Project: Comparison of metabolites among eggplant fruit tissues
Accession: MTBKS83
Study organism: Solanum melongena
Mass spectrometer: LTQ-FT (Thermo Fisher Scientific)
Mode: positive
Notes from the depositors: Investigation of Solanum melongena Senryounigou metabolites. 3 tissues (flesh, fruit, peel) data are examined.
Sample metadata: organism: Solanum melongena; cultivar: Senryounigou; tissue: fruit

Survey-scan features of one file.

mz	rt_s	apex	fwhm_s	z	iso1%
1140.705	1662	1.3e3	125	-	-
1120.781	1662	9.7e2	52	-	-
559.343	1662	9.6e2	29	-	-
378.016	1664	2.1e3	30	-	-
1119.818	1664	1.9e3	390	-	-
610.234	1664	1.1e3	109	-	-
482.331	1667	1.9e3	36	-	-
198.185	1667	1.6e3	28	-	-
1139.741	1667	1.5e3	304	-	-
248.168	1667	1.0e3	34	-	-
666.338	1667	9.4e2	11	-	-
189.015	1667	8.4e2	14	-	-
682.312	1669	1.1e3	16	-	-
496.294	1669	8.7e2	37	-	-
524.363	1671	2.3e3	25	-	-
1119.635	1671	9.1e2	14	-	-
379.018	1671	6.3e2	11	-	-
682.376	1671	5.9e2	18	-	-
1031.413	1674	1.7e3	28	-	-
379.029	1674	1.2e3	25	-	-
1140.616	1674	1.1e3	89	-	-
248.670	1674	8.4e2	52	-	-
376.019	1676	2.2e3	44	-	-
1139.566	1676	1.5e3	91	-	-
796.433	1676	1.1e3	38	-	-
610.247	1676	5.8e2	23	-	-
224.186	1678	1.1e3	37	-	-
1124.553	1678	7.9e2	42	-	-
1123.704	1680	2.9e3	70	-	-
524.343	1680	1.2e3	107	-	-
1132.656	1680	1.1e3	30	-	-
1123.510	1680	9.9e2	46	-	-
1133.745	1682	2.9e3	222	-	-
1147.762	1682	1.2e3	14	-	-
1119.863	1682	7.9e2	48	-	-
304.640	1685	1.3e3	27	-	-
1123.554	1685	1.0e3	23	-	-
496.374	1685	9.6e2	23	-	-
525.397	1685	8.7e2	42	-	-
483.328	1687	2.0e3	47	-	-
625.249	1687	6.4e2	21	-	-
810.482	1690	1.1e3	39	-	-
482.350	1690	8.8e2	19	-	-
236.179	1690	8.3e2	35	-	-
1120.564	1690	8.3e2	28	-	-
811.920	1692	2.9e3	182	-	-
496.329	1692	1.6e3	26	-	-
1124.733	1692	9.0e2	30	-	-
665.287	1695	2.0e3	24	-	-
665.348	1695	1.0e3	14	-	-
391.293	1695	9.0e2	21	-	-
380.038	1697	2.2e3	82	-	-
262.181	1697	1.1e3	81	-	-
496.366	1697	1.0e3	37	-	-
482.341	1697	9.9e2	53	-	-
641.270	1697	8.5e2	21	-	-
482.293	1697	7.6e2	12	-	-
378.016	1699	2.7e3	14	-	-
637.323	1699	1.7e3	26	-	-
611.288	1699	1.6e3	60	-	-
262.186	1699	8.9e2	70	-	-
379.045	1699	8.0e2	44	-	-
262.188	1699	7.9e2	24	-	-
524.363	1702	3.2e3	26	-	-
1146.757	1702	1.9e3	62	-	-
1140.566	1702	1.2e3	19	-	-
783.465	1702	9.8e2	9	-	-
1120.785	1702	6.9e2	19	-	-
377.043	1704	1.5e3	26	-	-
811.464	1704	9.6e2	102	-	-
188.018	1704	9.3e2	57	-	-
609.320	1704	7.2e2	51	-	-
304.648	1704	6.3e2	22	-	-
378.008	1704	6.0e2	17	-	-
324.207	1704	5.3e2	14	-	-
266.232	1706	2.5e3	58	-	-
810.394	1706	1.8e3	42	-	-
304.641	1706	1.7e3	21	-	-
784.476	1706	1.6e3	10	-	-
1101.535	1706	1.4e3	84	-	-
811.351	1706	9.8e2	26	-	-
1142.665	1708	1.0e3	19	-	-
117.590	1708	6.2e2	46	-	-
1101.784	1711	2.3e3	622	-	-
381.036	1711	2.1e3	215	-	-
391.275	1711	8.3e2	22	-	-
715.570	1711	7.9e2	22	-	-
1102.829	1711	6.0e2	20	-	-
565.229	1713	1.6e3	39	-	-
811.397	1713	8.3e2	34	-	-
378.016	1716	2.2e3	40	-	-
1123.703	1716	2.2e3	22	-	-
1121.732	1716	1.2e3	22	-	-
1123.774	1716	1.1e3	56	-	-
525.356	1716	1.0e3	98	-	-
524.363	1718	3.2e3	70	-	-
1118.847	1718	1.6e3	32	-	-
1133.651	1718	9.4e2	33	-	-
198.185	1721	1.2e3	34	-	-
524.402	1721	1.2e3	36	-	-
